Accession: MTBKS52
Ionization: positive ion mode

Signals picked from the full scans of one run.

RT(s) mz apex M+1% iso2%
1079 180.990 1.6e1 - -
1079 136.465 1.1e1 - -
1079 143.037 1.1e1 - -
1079 108.970 1.1e1 - -
1079 133.930 8.2e0 - -
1079 112.961 5.9e1 - -
1079 131.971 3.4e1 - -
1079 117.942 2.6e1 - -
1079 127.457 1.4e1 - -
1079 244.376 7.1e0 - -
1080 310.838 4.7e1 - -
1080 149.960 3.5e1 - -
1080 210.919 3.2e1 - -
1080 332.861 1.4e1 - -
1080 140.996 1.3e1 - -
1080 225.891 1.2e1 - -
1080 307.835 9.1e0 - -
1080 309.826 2.2e1 - -
1081 223.908 2.0e1 - -
1081 140.959 1.9e1 - -
1081 576.626 1.7e1 - -
1081 386.813 1.5e1 - -
1081 247.937 1.2e1 - -
1081 236.937 2.5e1 - -
1082 130.011 1.5e1 - -
1082 187.952 1.4e1 - -
1082 126.970 2.2e1 - -
1082 507.698 7.0e0 - -
1083 171.990 5.6e1 - -
1083 145.932 3.9e1 - -
1083 144.984 2.8e1 - -
1083 607.610 2.4e1 - -
1083 133.974 2.0e1 - -
1083 387.812 9.1e0 - -
1083 100.016 7.4e0 - -
1083 562.609 7.1e0 - -
1083 313.883 5.3e0 - -
1083 287.876 5.9e1 - -
1083 127.964 1.2e1 - -
1083 121.961 7.4e0 - -
